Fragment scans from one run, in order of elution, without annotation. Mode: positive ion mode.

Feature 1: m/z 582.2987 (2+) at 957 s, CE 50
141.8076 0.14
227.5481 0.14
228.3146 0.16
228.3744 0.14
228.4167 1.00
228.4794 0.17
249.7973 0.14
833.6142 0.18

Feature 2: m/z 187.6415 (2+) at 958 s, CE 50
55.0541 0.03
56.0493 0.05
67.0542 0.04
72.0807 0.17
84.0806 1.00
85.0841 0.02
129.1021 0.08
130.0861 0.13
147.1127 0.11
246.1800 0.02

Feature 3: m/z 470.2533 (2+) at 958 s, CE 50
103.0631 0.21
198.8389 0.20
228.3802 0.27
228.4248 1.00
266.2801 0.25
325.5603 0.22
357.8992 0.22
378.1437 0.22
532.4012 0.26
680.3250 0.24

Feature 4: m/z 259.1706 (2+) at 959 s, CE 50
56.0494 0.05
69.0699 0.04
84.0443 0.18
84.0807 1.00
86.0963 0.16
102.0551 0.05
129.1020 0.14
130.0498 0.05
148.0609 0.04
228.4043 0.03

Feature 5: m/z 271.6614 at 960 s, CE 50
50.0486 0.11
51.4667 0.10
57.7798 0.10
58.5033 0.09
70.0648 1.00
79.2216 0.09
83.6095 0.11
114.2132 0.10
130.3072 0.10
139.6970 0.09
227.6702 0.10
228.4223 0.36

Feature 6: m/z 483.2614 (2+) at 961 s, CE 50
129.1024 0.37
140.9062 0.26
210.8030 0.24
228.4083 1.00
315.0821 0.23
330.0387 0.26
481.2505 0.91

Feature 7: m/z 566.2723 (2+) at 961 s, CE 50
129.1025 0.53
228.4176 1.00
257.4842 0.13
266.9285 0.13
444.1999 0.15
601.8614 0.14
735.1871 0.16
946.4205 0.26

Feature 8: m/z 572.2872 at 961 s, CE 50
70.0651 0.94
84.0808 0.94
86.0600 1.00
120.0806 0.92
129.1032 0.58
145.0552 0.35
177.9153 0.32
245.7948 0.34
341.7119 0.29
342.2677 0.29
438.9720 0.29
569.3756 0.31

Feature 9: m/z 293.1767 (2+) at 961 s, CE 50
65.7471 0.15
70.0650 1.00
84.0806 0.47
94.9763 0.12
228.3887 0.16
228.4113 0.46
275.8766 0.14
378.8853 0.15
514.4930 0.15

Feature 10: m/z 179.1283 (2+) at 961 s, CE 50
55.0542 0.02
56.0492 0.05
67.0543 0.02
72.0806 0.15
84.0806 1.00
85.0842 0.03
129.1021 0.07
130.0861 0.12
147.1129 0.11
228.4280 0.02

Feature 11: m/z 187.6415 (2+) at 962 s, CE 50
55.0540 0.03
56.0493 0.05
67.0540 0.03
70.0651 0.03
72.0806 0.18
84.0806 1.00
85.0839 0.02
129.1019 0.09
130.0861 0.13
147.1128 0.12
228.4111 0.03
246.1811 0.03

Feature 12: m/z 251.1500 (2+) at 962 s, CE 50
56.0498 0.03
57.8213 0.02
65.9296 0.03
69.0700 0.05
82.0526 0.13
83.0603 0.04
84.0445 0.08
84.0807 0.79
85.0844 0.06
86.0962 0.28
93.0450 0.02
95.0608 0.04
99.1152 0.02
102.3430 0.02
110.0711 1.00
129.1016 0.11
130.0499 0.02
138.0665 0.03
166.0612 0.08
178.1334 0.17
223.1554 0.08
223.7951 0.02
228.4175 0.16
234.1224 0.05
251.1499 0.47
326.8475 0.02

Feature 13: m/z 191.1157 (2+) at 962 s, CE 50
52.7308 0.09
70.0650 0.72
78.7225 0.10
79.4625 0.09
84.0801 0.18
110.0716 0.25
111.6384 0.09
112.3696 0.09
156.0767 0.18
180.3964 0.09
228.4079 1.00
228.4390 0.22
259.2204 0.09
325.7654 0.10

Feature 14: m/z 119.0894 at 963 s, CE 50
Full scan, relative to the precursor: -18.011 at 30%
42.1098 0.16
44.6580 0.19
56.0576 0.19
72.0809 0.24
73.0840 1.00
74.2150 0.18
79.6968 0.16
83.1973 0.18
99.7292 0.16

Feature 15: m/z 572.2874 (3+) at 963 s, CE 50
180.5459 0.13
228.4172 1.00
261.3788 0.13
337.2708 0.14
473.5206 0.13
557.0329 0.22
656.7111 0.16
661.3862 0.13

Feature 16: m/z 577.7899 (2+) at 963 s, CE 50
127.0866 0.55
161.7843 0.22
170.1104 0.23
228.3774 0.75
228.4295 1.00
228.5465 0.27
361.6425 0.24
600.3815 0.24
1000.2351 0.25

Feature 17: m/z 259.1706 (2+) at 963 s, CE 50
56.0494 0.04
69.0698 0.03
84.0443 0.15
84.0806 1.00
86.0963 0.20
102.0548 0.06
129.1021 0.15
130.0496 0.06
148.0603 0.03

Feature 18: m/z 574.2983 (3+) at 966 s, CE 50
175.1191 0.21
228.3722 0.31
228.4233 1.00
584.7737 0.23
1004.2313 0.18
1086.5056 0.18

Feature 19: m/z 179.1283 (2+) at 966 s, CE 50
55.1133 0.05
64.3134 0.06
72.0807 0.18
80.2866 0.06
84.0806 1.00
91.2037 0.06
124.2223 0.06
129.1024 0.09
130.0859 0.14
134.5131 0.06
147.1137 0.08
154.0454 0.06
161.1286 0.06
187.8820 0.07
228.4175 0.56
273.8367 0.06

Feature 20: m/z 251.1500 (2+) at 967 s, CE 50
69.0695 0.03
70.0651 0.04
71.3950 0.02
74.0596 0.02
82.0525 0.10
83.0603 0.04
84.0443 0.07
84.0805 0.37
86.0963 0.24
93.0448 0.03
95.0601 0.04
110.0711 1.00
129.1023 0.08
166.0615 0.14
178.1336 0.23
210.9055 0.02
223.1555 0.11
228.4281 0.11
234.1233 0.04
251.1499 0.52
369.0712 0.03

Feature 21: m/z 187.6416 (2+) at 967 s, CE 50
56.0495 0.08
59.1516 0.04
70.0652 0.14
70.5368 0.04
72.0807 0.17
84.0806 1.00
105.3230 0.04
126.8824 0.04
129.1022 0.08
130.0859 0.11
139.4312 0.04
147.1131 0.10
228.4023 0.17
228.4342 0.12
249.4977 0.04

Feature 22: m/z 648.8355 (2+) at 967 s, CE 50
166.2569 0.17
168.4320 0.15
228.4170 1.00
288.8693 0.18
477.6651 0.17
477.9040 0.19
755.4082 0.17

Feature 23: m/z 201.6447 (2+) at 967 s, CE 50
50.8966 0.03
55.0541 0.29
56.0575 0.04
60.0557 0.10
70.0649 0.23
72.0807 1.00
73.0840 0.09
84.0597 0.03
84.0806 0.50
87.0007 0.03
116.0705 0.05
130.0976 0.04
175.1190 0.16
228.4276 0.15
303.2157 0.05

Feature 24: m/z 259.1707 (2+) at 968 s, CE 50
56.0495 0.04
69.0698 0.04
84.0443 0.18
84.0807 1.00
85.0842 0.03
86.0963 0.21
102.0549 0.08
129.1022 0.17
130.0500 0.04
148.0607 0.05
228.4142 0.05
389.2375 0.02

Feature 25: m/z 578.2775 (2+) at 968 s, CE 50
127.0858 0.36
144.0681 0.28
148.5562 0.30
187.6221 0.29
228.4087 1.00
533.8489 0.35
578.2803 0.73
625.3600 0.34
939.8082 0.37

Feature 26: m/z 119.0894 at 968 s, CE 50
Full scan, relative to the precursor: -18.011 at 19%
56.0574 0.22
73.0841 1.00

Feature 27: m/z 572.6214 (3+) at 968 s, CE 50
156.5381 0.05
162.1851 0.05
167.1050 0.06
171.0742 0.06
228.3950 0.18
228.4263 1.00
467.0123 0.06
563.2374 0.07
615.0549 0.05

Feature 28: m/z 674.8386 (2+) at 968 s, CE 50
173.5518 0.15
177.9532 0.13
228.4088 1.00
228.4397 0.32
610.8151 0.17
674.8424 0.63

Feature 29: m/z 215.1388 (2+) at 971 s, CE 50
70.0650 1.00
71.0685 0.03
72.0805 0.06
215.1390 0.03
228.4174 0.06

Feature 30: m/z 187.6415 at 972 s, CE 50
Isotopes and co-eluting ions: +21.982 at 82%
44.8561 0.08
47.1605 0.08
70.0649 0.34
72.0807 0.24
72.4580 0.08
77.6533 0.08
80.4179 0.08
84.0806 1.00

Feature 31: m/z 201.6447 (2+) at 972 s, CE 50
55.0542 0.27
57.0574 0.04
60.0557 0.10
70.0649 0.19
72.0807 1.00
73.0838 0.03
84.0806 0.61
112.0868 0.04
116.0709 0.05
129.1016 0.06
130.0976 0.06
158.0929 0.05
175.1191 0.19
228.3966 0.05
228.4243 0.12
303.2154 0.10

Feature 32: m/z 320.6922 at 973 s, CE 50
84.0806 1.00
86.8042 0.15
88.4005 0.14
110.0710 0.70
117.4512 0.13
126.5527 0.13
128.6976 0.14
129.1026 0.28
228.4105 0.26

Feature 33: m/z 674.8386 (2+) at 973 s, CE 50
143.0818 0.23
155.0819 0.16
171.0765 0.30
197.1035 0.33
205.5324 0.12
228.4290 0.23
456.6103 0.15
568.2843 0.19
666.3301 0.15
674.8371 1.00
1135.5210 0.16

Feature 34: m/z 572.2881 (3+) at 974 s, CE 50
209.4540 0.33
228.4264 1.00
241.2876 0.35
464.3943 0.34
835.5947 0.36
1234.8392 0.36

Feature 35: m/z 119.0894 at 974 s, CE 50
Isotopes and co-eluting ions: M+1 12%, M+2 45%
56.0575 0.26
59.0349 0.16
73.0838 1.00
103.0544 0.22

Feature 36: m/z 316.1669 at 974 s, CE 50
70.0651 1.00
72.0805 0.35
84.0813 0.24
201.1413 0.21

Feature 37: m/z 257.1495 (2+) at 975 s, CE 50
70.0651 0.23
83.0952 0.04
84.0808 0.14
97.4385 0.05
98.0599 0.59
98.0963 1.00
100.3744 0.04
101.3307 0.05
108.3021 0.04
126.0551 0.11
139.0872 0.05
191.6153 0.04
223.1448 0.09
228.4282 0.18
229.1797 0.04
235.8136 0.05
321.8824 0.04
365.1360 0.04

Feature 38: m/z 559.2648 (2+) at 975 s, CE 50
117.6845 0.22
129.1024 0.24
130.0867 0.27
133.2077 0.17
228.4062 1.00
451.5125 0.19

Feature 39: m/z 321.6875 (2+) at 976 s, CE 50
70.0651 1.00
70.0698 0.13
84.0808 0.60
110.0712 0.18
123.5321 0.10
127.0861 0.11
129.1024 0.21
169.1870 0.09
228.4173 0.91
267.1300 0.12
410.7401 0.10
459.1490 0.10
625.7149 0.10

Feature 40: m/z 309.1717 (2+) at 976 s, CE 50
70.0651 0.27
84.0445 0.14
84.0807 1.00
116.1772 0.10
127.7009 0.08
129.1020 0.78
138.5329 0.08
141.8604 0.09
175.1192 0.12
228.4078 0.11
423.4680 0.08
432.2194 0.17
476.0673 0.09

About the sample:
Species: Escherichia coli
Acquired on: Thermo Orbitrap Exploris 240
Time: 2 h
Strain: clinical isolate
Treatment: untreated growth control
Material: culture supernatant
Sample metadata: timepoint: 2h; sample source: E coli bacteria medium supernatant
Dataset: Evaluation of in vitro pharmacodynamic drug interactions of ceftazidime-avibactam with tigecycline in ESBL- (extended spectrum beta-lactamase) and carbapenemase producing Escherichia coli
